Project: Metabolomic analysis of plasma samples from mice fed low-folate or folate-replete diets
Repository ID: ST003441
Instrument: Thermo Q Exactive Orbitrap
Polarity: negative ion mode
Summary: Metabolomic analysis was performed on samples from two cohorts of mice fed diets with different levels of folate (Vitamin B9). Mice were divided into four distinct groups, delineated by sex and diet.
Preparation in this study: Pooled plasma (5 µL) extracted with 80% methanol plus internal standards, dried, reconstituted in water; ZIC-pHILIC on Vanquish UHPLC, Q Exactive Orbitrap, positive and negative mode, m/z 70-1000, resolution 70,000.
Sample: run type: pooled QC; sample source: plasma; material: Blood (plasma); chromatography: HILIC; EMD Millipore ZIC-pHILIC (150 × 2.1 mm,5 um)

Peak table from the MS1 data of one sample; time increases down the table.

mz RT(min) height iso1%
143.108 0.13 2.8e5 -
125.900 0.21 6.7e4 -
143.108 0.23 3.1e5 -
139.007 0.33 4.3e5 -
143.916 0.35 5.6e4 -
128.997 0.53 2.0e5 -
125.900 0.78 7.6e4 -
143.108 0.90 3.2e5 -
125.900 0.92 6.8e4 -
79.957 0.98 4.3e4 -
139.007 1.22 4.6e5 -
105.936 1.28 2.0e5 -
216.831 1.28 4.1e4 -
106.041 1.32 9.6e4 -
212.835 1.36 9.7e4 -
194.869 1.38 1.3e5 -
343.064 1.38 4.7e4 -
203.835 1.40 5.4e4 -
79.957 1.42 4.2e4 -
214.833 1.45 1.0e5 -
205.833 1.45 6.7e4 -
196.867 1.47 1.2e5 -
167.837 1.47 5.9e4 -
169.834 1.47 5.7e4 -
366.015 1.49 4.1e5 30
367.013 1.49 3.7e5 28
365.017 1.51 2.0e5 31
907.539 1.51 7.8e4 -
369.010 1.51 5.4e4 -
314.075 1.51 4.6e4 -
91.030 1.51 4.4e4 -
909.556 1.52 2.3e5 -
736.524 1.52 2.0e5 -
669.076 1.52 1.8e5 31
368.012 1.52 1.7e5 31
604.464 1.52 9.3e4 -
462.258 1.52 9.2e4 -
667.080 1.52 9.1e4 -
289.078 1.52 6.9e4 -
315.073 1.52 6.5e4 -
95.283 1.52 6.0e4 -
98.398 1.54 3.8e5 -
833.524 1.54 3.7e5 64
473.284 1.54 2.6e5 37
277.720 1.54 2.2e5 -
266.226 1.54 1.9e5 -
98.510 1.54 1.9e5 -
298.083 1.54 1.8e5 -
590.448 1.54 1.5e5 -
901.370 1.54 1.4e5 -
280.743 1.54 1.2e5 -
616.466 1.54 1.1e5 -
280.113 1.54 9.1e4 -
899.571 1.54 7.3e4 -
531.214 1.54 7.2e4 -
264.712 1.54 6.7e4 -
298.092 1.54 6.1e4 -
588.469 1.54 4.7e4 -
861.557 1.56 4.3e5 64
534.303 1.56 3.6e5 -
626.275 1.56 3.4e5 31
434.310 1.56 2.6e5 -
745.508 1.56 2.4e5 -
533.458 1.56 2.2e5 37
577.486 1.56 2.0e5 -
773.540 1.56 1.9e5 -
531.443 1.56 1.4e5 -
618.481 1.56 1.3e5 -
529.218 1.56 1.3e5 -
769.508 1.56 1.2e5 -
94.069 1.56 1.0e5 -
739.516 1.56 1.0e5 -
313.079 1.56 9.8e4 -
527.412 1.56 9.3e4 -
507.370 1.56 9.0e4 -
367.359 1.56 8.6e4 -
136.864 1.56 8.5e4 -
506.272 1.56 8.2e4 -
929.363 1.56 7.2e4 -
461.250 1.56 7.1e4 -
149.010 1.56 6.8e4 -
96.735 1.56 6.1e4 -
282.281 1.58 3.8e5 -
279.735 1.58 2.5e5 -
328.287 1.58 2.5e5 -
746.516 1.58 2.2e5 -
125.900 1.58 2.0e5 -
96.287 1.58 1.9e5 -
881.526 1.58 1.8e5 54
771.524 1.58 1.6e5 -
721.484 1.58 1.5e5 -
695.469 1.58 1.4e5 -
911.570 1.58 1.3e5 52
750.551 1.58 1.1e5 -
836.550 1.58 1.1e5 -
668.285 1.58 1.1e5 -
93.845 1.58 1.0e5 -
897.608 1.58 9.9e4 -
794.560 1.58 9.8e4 -
697.296 1.58 9.4e4 -
